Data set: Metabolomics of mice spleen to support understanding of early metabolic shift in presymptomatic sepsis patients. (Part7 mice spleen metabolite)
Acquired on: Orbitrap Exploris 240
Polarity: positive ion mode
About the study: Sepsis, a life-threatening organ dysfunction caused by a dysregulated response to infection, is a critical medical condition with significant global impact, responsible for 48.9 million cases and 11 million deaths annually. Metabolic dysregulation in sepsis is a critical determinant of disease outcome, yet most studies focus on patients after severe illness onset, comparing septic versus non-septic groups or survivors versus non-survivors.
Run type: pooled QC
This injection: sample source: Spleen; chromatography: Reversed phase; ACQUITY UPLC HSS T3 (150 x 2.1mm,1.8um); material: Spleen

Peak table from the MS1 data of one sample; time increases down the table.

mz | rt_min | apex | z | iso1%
288.192 | 5.83 | 6.6e5 | - | -
414.253 | 5.83 | 4.8e5 | 2 | 51
666.115 | 5.83 | 4.4e5 | - | -
696.715 | 5.83 | 3.7e5 | 3 | 100
666.366 | 5.83 | 3.6e5 | - | -
793.034 | 5.83 | 3.1e5 | - | -
409.244 | 5.83 | 2.9e5 | - | -
782.653 | 5.84 | 2.6e6 | - | -
431.219 | 5.84 | 2.5e6 | 2 | 38
247.129 | 5.84 | 2.2e6 | - | -
782.854 | 5.84 | 1.6e6 | - | -
782.052 | 5.84 | 1.5e6 | 1 | 59
143.118 | 5.84 | 1.4e6 | - | -
468.275 | 5.84 | 8.3e5 | 2 | 49
211.105 | 5.84 | 7.3e5 | - | -
86.096 | 5.84 | 7.0e5 | - | -
705.393 | 5.84 | 6.4e5 | 3 | 75
460.277 | 5.84 | 5.8e5 | - | -
919.046 | 5.84 | 5.2e5 | 2 | 117
398.228 | 5.84 | 4.5e5 | - | -
171.113 | 5.84 | 4.1e5 | - | -
384.717 | 5.84 | 3.7e5 | 2 | 52
652.045 | 5.84 | 3.7e5 | 3 | 63
652.212 | 5.84 | 3.6e5 | - | -
620.362 | 5.84 | 3.1e5 | - | -
425.239 | 5.86 | 1.7e6 | - | -
245.089 | 5.86 | 8.9e5 | - | -
308.158 | 5.86 | 7.6e5 | 1 | 15
802.662 | 5.86 | 7.2e5 | - | -
886.844 | 5.86 | 6.8e5 | 3 | 96
391.255 | 5.86 | 6.5e5 | - | -
802.462 | 5.86 | 5.8e5 | - | -
300.155 | 5.86 | 4.9e5 | - | -
853.830 | 5.86 | 4.4e5 | - | -
861.432 | 5.86 | 3.9e5 | - | -
545.953 | 5.86 | 3.4e5 | 3 | 78
803.063 | 5.86 | 3.1e5 | - | -
173.092 | 5.86 | 2.9e5 | - | -
345.213 | 5.86 | 2.8e5 | - | -
185.128 | 5.87 | 2.2e6 | - | -
661.321 | 5.87 | 1.8e6 | - | -
303.064 | 5.87 | 9.1e5 | - | -
204.136 | 5.87 | 8.1e5 | - | -
595.344 | 5.87 | 7.5e5 | 2 | 58
241.095 | 5.87 | 7.5e5 | - | -
459.190 | 5.87 | 7.1e5 | - | -
853.496 | 5.87 | 7.0e5 | - | -
104.071 | 5.87 | 6.4e5 | - | -
401.287 | 5.87 | 6.2e5 | - | -
320.164 | 5.87 | 5.9e5 | - | -
802.863 | 5.87 | 4.9e5 | - | -
217.118 | 5.87 | 3.7e5 | - | -
344.181 | 5.87 | 3.5e5 | - | -
510.290 | 5.87 | 2.9e5 | - | -
854.162 | 5.87 | 2.7e5 | - | -
642.043 | 5.88 | 2.2e6 | 3 | 98
274.176 | 5.88 | 1.2e6 | - | -
235.111 | 5.88 | 4.6e5 | - | -
655.465 | 5.88 | 3.5e5 | - | -
655.575 | 5.88 | 3.3e5 | - | -
399.271 | 5.88 | 2.9e5 | - | -
357.747 | 5.88 | 2.8e5 | - | -
255.131 | 5.89 | 2.1e6 | 1 | 10
306.145 | 5.89 | 1.7e6 | - | -
435.281 | 5.89 | 1.0e6 | 1 | 26
502.257 | 5.89 | 8.6e5 | 2 | 55
215.139 | 5.89 | 7.7e5 | - | -
585.851 | 5.89 | 6.9e5 | 2 | 62
290.171 | 5.89 | 6.8e5 | - | -
531.775 | 5.89 | 6.2e5 | - | -
457.263 | 5.89 | 4.4e5 | - | -
187.144 | 5.89 | 3.1e5 | - | -
384.772 | 5.90 | 1.4e6 | 2 | 46
381.211 | 5.90 | 8.3e5 | - | -
256.850 | 5.90 | 5.3e5 | - | -
438.255 | 5.90 | 4.2e5 | - | -
415.255 | 5.90 | 2.7e5 | - | -
424.699 | 5.91 | 2.2e6 | 2 | 47
281.099 | 5.91 | 2.0e6 | - | -
594.026 | 5.91 | 1.2e6 | 3 | 95
547.809 | 5.91 | 1.1e6 | 2 | 53
333.192 | 5.91 | 1.0e6 | 1 | 21
730.386 | 5.91 | 7.1e5 | 3 | 107
544.322 | 5.91 | 6.8e5 | 2 | 58
393.212 | 5.91 | 4.4e5 | - | -
300.192 | 5.91 | 4.3e5 | - | -
269.160 | 5.91 | 3.7e5 | - | -
528.788 | 5.91 | 3.2e5 | 2 | 87
669.364 | 5.91 | 2.9e5 | 2 | 42
549.916 | 5.91 | 2.9e5 | - | -
660.376 | 5.92 | 2.5e6 | - | -
792.048 | 5.92 | 2.5e6 | 1 | 10
792.449 | 5.92 | 2.1e6 | - | -
660.208 | 5.92 | 1.9e6 | 3 | 87
792.650 | 5.92 | 1.3e6 | - | -
660.710 | 5.92 | 1.3e6 | - | -
791.848 | 5.92 | 1.1e6 | 1 | 68
660.042 | 5.92 | 9.3e5 | 1 | 26
320.124 | 5.92 | 9.2e5 | - | -
734.743 | 5.92 | 7.4e5 | 3 | 103
253.128 | 5.92 | 6.7e5 | - | -
318.202 | 5.92 | 5.4e5 | - | -
436.237 | 5.92 | 4.7e5 | 2 | 60
665.723 | 5.92 | 2.8e5 | 3 | 78
802.831 | 5.92 | 2.7e5 | - | -
669.195 | 5.92 | 2.6e5 | - | -
276.181 | 5.93 | 8.6e5 | - | -
304.187 | 5.93 | 7.3e5 | - | -
794.851 | 5.93 | 6.5e5 | - | -
795.052 | 5.93 | 5.8e5 | - | -
330.179 | 5.93 | 4.4e5 | - | -
795.252 | 5.93 | 4.4e5 | - | -
662.544 | 5.93 | 4.2e5 | 3 | 96
393.266 | 5.93 | 3.9e5 | 2 | 34
326.169 | 5.93 | 3.0e5 | - | -
662.377 | 5.93 | 2.8e5 | 3 | 177
439.224 | 5.94 | 2.1e6 | 2 | 48
304.150 | 5.94 | 1.7e6 | - | -
313.122 | 5.94 | 1.4e6 | 1 | 16
466.273 | 5.94 | 9.1e5 | 2 | 50
345.145 | 5.94 | 9.0e5 | - | -
476.248 | 5.94 | 8.2e5 | - | -
376.187 | 5.94 | 3.1e5 | - | -
85.065 | 5.94 | 2.9e5 | - | -
159.102 | 5.94 | 2.8e5 | - | -
253.152 | 5.95 | 1.7e6 | - | -
461.334 | 5.95 | 1.6e6 | - | -
261.090 | 5.95 | 1.3e6 | - | -
213.160 | 5.95 | 4.7e5 | - | -
328.187 | 5.95 | 3.3e5 | - | -
246.091 | 5.95 | 3.2e5 | - | -
316.073 | 5.95 | 2.9e5 | - | -
380.229 | 5.95 | 2.8e5 | - | -
361.198 | 5.97 | 1.5e6 | - | -
199.144 | 5.97 | 1.4e6 | - | -
442.748 | 5.97 | 1.4e6 | 2 | 47
310.174 | 5.97 | 1.2e6 | - | -
365.182 | 5.97 | 8.5e5 | 2 | 40
580.692 | 5.97 | 5.8e5 | - | -
357.213 | 5.97 | 4.4e5 | - | -
623.036 | 5.97 | 3.3e5 | 3 | 79
581.361 | 5.97 | 2.9e5 | - | -
526.361 | 5.97 | 2.8e5 | 2 | 78
462.288 | 5.98 | 1.4e6 | 2 | 52
463.781 | 5.98 | 8.9e5 | 2 | 34
325.139 | 5.98 | 8.5e5 | - | -
334.161 | 5.98 | 6.5e5 | - | -
692.705 | 5.98 | 5.5e5 | - | -
369.213 | 5.98 | 5.3e5 | - | -
330.202 | 5.98 | 4.9e5 | - | -
556.309 | 5.98 | 4.7e5 | - | -
837.447 | 5.98 | 4.4e5 | - | -
464.032 | 5.98 | 4.3e5 | - | -
246.145 | 5.98 | 3.9e5 | - | -
465.780 | 5.98 | 2.8e5 | - | -
692.375 | 5.98 | 2.7e5 | - | -
729.357 | 5.98 | 2.6e5 | - | -
689.027 | 5.99 | 1.2e6 | 3 | 88
283.126 | 5.99 | 1.1e6 | - | -
678.382 | 5.99 | 1.1e6 | 3 | 127
74.599 | 5.99 | 1.0e6 | - | -
74.562 | 5.99 | 1.0e6 | - | -
504.294 | 5.99 | 9.2e5 | - | -
670.320 | 5.99 | 6.4e5 | - | -
688.694 | 5.99 | 5.1e5 | - | -
483.257 | 5.99 | 4.7e5 | - | -
333.143 | 5.99 | 4.6e5 | - | -
654.853 | 5.99 | 4.3e5 | - | -
197.128 | 5.99 | 4.2e5 | - | -
665.284 | 5.99 | 3.5e5 | - | -
436.569 | 5.99 | 3.4e5 | - | -
433.302 | 5.99 | 2.8e5 | - | -
443.790 | 5.99 | 2.6e5 | - | -
405.271 | 6.00 | 2.3e6 | - | -
225.121 | 6.00 | 2.1e6 | - | -
255.132 | 6.00 | 1.0e6 | - | -
332.218 | 6.00 | 9.3e5 | - | -
215.139 | 6.00 | 6.4e5 | - | -
120.065 | 6.00 | 6.0e5 | - | -
415.219 | 6.00 | 4.4e5 | - | -
405.680 | 6.00 | 3.9e5 | - | -
447.215 | 6.00 | 3.4e5 | - | -
626.308 | 6.00 | 2.9e5 | 2 | 57
782.429 | 6.00 | 2.8e5 | - | -
362.164 | 6.01 | 1.8e6 | 2 | 37
507.269 | 6.01 | 1.2e6 | 2 | 51
256.175 | 6.01 | 8.3e5 | - | -
133.086 | 6.01 | 5.3e5 | - | -
269.096 | 6.01 | 5.3e5 | - | -
458.746 | 6.01 | 4.2e5 | - | -
645.393 | 6.01 | 3.9e5 | - | -
359.229 | 6.01 | 3.7e5 | - | -
723.321 | 6.01 | 3.6e5 | - | -
613.702 | 6.01 | 3.0e5 | - | -
219.134 | 6.02 | 2.4e6 | - | -
708.404 | 6.02 | 1.5e6 | 1 | 39
576.009 | 6.02 | 1.4e6 | 3 | 109
269.111 | 6.02 | 1.4e6 | - | -
229.118 | 6.02 | 1.3e6 | - | -
201.123 | 6.02 | 1.0e6 | - | -
595.017 | 6.02 | 8.0e5 | 3 | 103
646.716 | 6.02 | 6.5e5 | 3 | 112
371.265 | 6.02 | 6.3e5 | - | -
304.187 | 6.02 | 6.1e5 | - | -
347.054 | 6.02 | 4.6e5 | - | -
289.116 | 6.02 | 4.5e5 | - | -
351.243 | 6.02 | 2.8e5 | - | -
712.400 | 6.02 | 2.7e5 | 2 | 59
618.676 | 6.02 | 2.7e5 | - | -
302.207 | 6.03 | 1.4e6 | 1 | 14
334.140 | 6.03 | 9.6e5 | - | -
521.553 | 6.03 | 7.1e5 | - | -
345.213 | 6.03 | 6.7e5 | - | -
293.117 | 6.03 | 6.5e5 | - | -
521.302 | 6.03 | 5.4e5 | 2 | 84
324.190 | 6.03 | 3.6e5 | - | -
450.215 | 6.03 | 3.3e5 | - | -
863.510 | 6.03 | 3.3e5 | - | -
653.796 | 6.03 | 3.1e5 | - | -
616.667 | 6.03 | 2.9e5 | 3 | 119
187.108 | 6.03 | 2.7e5 | - | -
310.140 | 6.04 | 8.8e5 | - | -
744.087 | 6.04 | 7.1e5 | 3 | 170
581.869 | 6.04 | 4.1e5 | 2 | 61
373.245 | 6.04 | 3.9e5 | - | -
368.229 | 6.04 | 3.8e5 | - | -
391.730 | 6.04 | 3.4e5 | - | -
257.093 | 6.05 | 2.3e6 | - | -
292.133 | 6.05 | 1.9e6 | - | -
104.053 | 6.05 | 1.1e6 | - | -
218.085 | 6.05 | 1.0e6 | - | -
296.158 | 6.05 | 9.0e5 | - | -
654.358 | 6.05 | 7.8e5 | 1 | 49
189.106 | 6.05 | 6.5e5 | - | -
428.786 | 6.05 | 5.3e5 | - | -
299.179 | 6.05 | 3.5e5 | - | -
502.323 | 6.05 | 3.4e5 | - | -
398.719 | 6.05 | 3.3e5 | 2 | 43
591.350 | 6.05 | 3.2e5 | - | -
541.298 | 6.05 | 3.1e5 | - | -
172.079 | 6.05 | 3.0e5 | - | -
377.714 | 6.05 | 2.9e5 | - | -
488.320 | 6.05 | 2.9e5 | - | -
677.329 | 6.05 | 2.7e5 | - | -
604.367 | 6.05 | 2.7e5 | - | -
516.778 | 6.06 | 2.6e6 | 2 | 55
275.100 | 6.06 | 2.4e6 | - | -
596.775 | 6.06 | 1.4e6 | 2 | 66
410.227 | 6.06 | 1.2e6 | 2 | 47
260.160 | 6.06 | 1.1e6 | - | -
681.404 | 6.06 | 1.0e6 | - | -
116.071 | 6.06 | 9.7e5 | - | -
652.366 | 6.06 | 9.0e5 | 3 | 86
499.785 | 6.06 | 8.9e5 | 2 | 62
456.767 | 6.06 | 7.7e5 | - | -
641.361 | 6.06 | 7.4e5 | - | -
282.120 | 6.06 | 4.3e5 | - | -
490.743 | 6.06 | 4.1e5 | - | -
207.113 | 6.06 | 3.7e5 | - | -
621.043 | 6.06 | 3.3e5 | - | -
416.230 | 6.06 | 2.8e5 | - | -
436.219 | 6.06 | 2.7e5 | - | -
491.260 | 6.08 | 1.9e6 | 1 | 27
633.360 | 6.08 | 1.6e6 | 3 | 108
350.171 | 6.08 | 1.5e6 | 1 | 17
166.086 | 6.08 | 9.5e5 | - | -
435.271 | 6.08 | 8.4e5 | - | -
292.171 | 6.08 | 8.1e5 | - | -
413.240 | 6.08 | 7.2e5 | 1 | 20
407.265 | 6.08 | 6.8e5 | - | -
817.947 | 6.08 | 6.1e5 | 2 | 86
606.877 | 6.08 | 6.0e5 | 2 | 78
583.336 | 6.08 | 5.5e5 | - | -
657.038 | 6.08 | 5.0e5 | 3 | 97
694.377 | 6.08 | 4.7e5 | 2 | 81
686.360 | 6.08 | 4.1e5 | 2 | 62
682.893 | 6.08 | 4.1e5 | - | -
376.724 | 6.08 | 3.4e5 | - | -
189.123 | 6.08 | 3.4e5 | - | -
402.234 | 6.08 | 3.1e5 | - | -
302.111 | 6.09 | 2.5e6 | - | -
700.068 | 6.09 | 2.2e6 | 3 | 109
302.219 | 6.09 | 1.9e6 | - | -
543.387 | 6.09 | 1.7e6 | 1 | 30
263.103 | 6.09 | 1.4e6 | - | -
371.229 | 6.09 | 1.1e6 | 1 | 15
675.726 | 6.09 | 9.3e5 | 3 | 129
347.208 | 6.09 | 8.4e5 | - | -
638.031 | 6.09 | 7.6e5 | 3 | 108
525.554 | 6.09 | 6.3e5 | - | -
546.304 | 6.09 | 5.7e5 | - | -
251.137 | 6.09 | 4.9e5 | - | -
508.276 | 6.09 | 4.0e5 | - | -
344.182 | 6.09 | 4.0e5 | - | -
135.102 | 6.09 | 2.8e5 | - | -
581.017 | 6.09 | 2.7e5 | - | -
743.373 | 6.10 | 1.0e6 | 1 | 38
300.199 | 6.10 | 9.4e5 | 2 | 34
430.266 | 6.10 | 3.7e5 | - | -
413.222 | 6.10 | 3.1e5 | - | -
400.184 | 6.10 | 3.0e5 | - | -
620.375 | 6.10 | 2.8e5 | - | -
213.160 | 6.11 | 2.4e6 | - | -
354.200 | 6.11 | 2.3e6 | - | -
378.202 | 6.11 | 1.9e6 | 1 | 19
420.911 | 6.11 | 1.8e6 | 3 | 89
603.574 | 6.11 | 1.2e6 | 2 | 41
532.253 | 6.11 | 1.1e6 | 2 | 45
599.390 | 6.11 | 1.0e6 | 1 | 36
603.323 | 6.11 | 1.0e6 | 2 | 88
314.207 | 6.11 | 9.2e5 | - | -
758.408 | 6.11 | 9.0e5 | 3 | 103
804.095 | 6.11 | 8.7e5 | 3 | 127
318.148 | 6.11 | 7.7e5 | - | -
560.366 | 6.11 | 7.6e5 | - | -
613.298 | 6.11 | 7.3e5 | - | -
277.118 | 6.11 | 6.9e5 | - | -
597.329 | 6.11 | 4.6e5 | - | -
419.752 | 6.11 | 3.9e5 | 2 | 37
405.727 | 6.11 | 3.7e5 | - | -
185.165 | 6.11 | 3.6e5 | - | -
449.261 | 6.11 | 3.3e5 | - | -
359.265 | 6.12 | 2.6e6 | 1 | 18
247.165 | 6.12 | 1.9e6 | - | -
261.144 | 6.12 | 1.6e6 | - | -
892.517 | 6.12 | 7.4e5 | - | -
892.718 | 6.12 | 6.7e5 | - | -
892.317 | 6.12 | 6.5e5 | - | -
525.305 | 6.12 | 5.6e5 | - | -
743.932 | 6.12 | 5.4e5 | - | -
316.127 | 6.12 | 5.2e5 | - | -
435.224 | 6.12 | 5.1e5 | - | -
545.623 | 6.12 | 4.7e5 | 3 | 80
743.766 | 6.12 | 4.2e5 | 3 | 99
498.742 | 6.12 | 3.9e5 | - | -
744.267 | 6.12 | 3.4e5 | - | -
500.293 | 6.12 | 3.3e5 | - | -
723.744 | 6.12 | 2.8e5 | - | -
223.108 | 6.13 | 2.8e6 | - | -
699.405 | 6.13 | 2.0e6 | 3 | 122
666.383 | 6.13 | 1.3e6 | 3 | 117
310.140 | 6.13 | 1.2e6 | - | -
525.057 | 6.13 | 1.0e6 | - | -
225.121 | 6.13 | 6.9e5 | - | -
313.187 | 6.13 | 5.6e5 | - | -
322.176 | 6.13 | 5.0e5 | - | -
487.324 | 6.13 | 4.5e5 | - | -
387.296 | 6.13 | 4.5e5 | - | -
892.919 | 6.13 | 4.0e5 | - | -
625.366 | 6.13 | 3.7e5 | - | -
892.117 | 6.13 | 3.5e5 | - | -
177.102 | 6.13 | 3.2e5 | - | -
276.134 | 6.14 | 1.9e6 | 1 | 18
185.071 | 6.14 | 1.2e6 | - | -
132.102 | 6.14 | 1.2e6 | - | -
640.839 | 6.14 | 1.1e6 | 2 | 69
419.243 | 6.14 | 4.8e5 | - | -
357.213 | 6.14 | 4.7e5 | - | -
515.330 | 6.14 | 4.6e5 | - | -
69.070 | 6.14 | 3.7e5 | - | -
902.718 | 6.14 | 3.6e5 | - | -
159.065 | 6.15 | 2.3e6 | 1 | 8
579.275 | 6.15 | 2.1e6 | 1 | 27
284.100 | 6.15 | 1.8e6 | - | -
492.281 | 6.15 | 1.1e6 | - | -
227.079 | 6.15 | 9.2e5 | - | -
159.092 | 6.15 | 8.3e5 | - | -
414.236 | 6.15 | 6.1e5 | 3 | 83
507.244 | 6.15 | 5.8e5 | 2 | 68
707.737 | 6.15 | 5.4e5 | 3 | 119
631.330 | 6.15 | 5.3e5 | - | -
602.333 | 6.15 | 5.2e5 | - | -
661.337 | 6.15 | 4.4e5 | - | -
463.746 | 6.15 | 4.4e5 | - | -
415.303 | 6.15 | 4.1e5 | - | -
314.181 | 6.15 | 4.0e5 | - | -
493.306 | 6.15 | 3.0e5 | - | -
433.302 | 6.15 | 2.9e5 | - | -
288.192 | 6.15 | 2.7e5 | - | -
374.169 | 6.16 | 2.6e6 | 1 | 18
295.165 | 6.16 | 2.5e6 | - | -
773.762 | 6.16 | 2.5e6 | 3 | 117
580.823 | 6.16 | 1.8e6 | - | -
461.334 | 6.16 | 1.7e6 | - | -
253.152 | 6.16 | 1.6e6 | - | -
580.573 | 6.16 | 1.5e6 | 2 | 87
441.227 | 6.16 | 1.0e6 | - | -
331.198 | 6.16 | 8.4e5 | - | -
130.086 | 6.16 | 7.9e5 | - | -
474.743 | 6.16 | 7.1e5 | 2 | 32
72.081 | 6.16 | 7.1e5 | - | -
483.315 | 6.16 | 6.3e5 | - | -
762.416 | 6.16 | 5.7e5 | - | -
916.730 | 6.16 | 5.7e5 | - | -
459.318 | 6.16 | 5.3e5 | - | -
916.528 | 6.16 | 5.3e5 | - | -
717.409 | 6.16 | 4.6e5 | - | -
305.022 | 6.16 | 4.1e5 | - | -
418.209 | 6.16 | 3.7e5 | - | -
762.751 | 6.16 | 3.3e5 | - | -
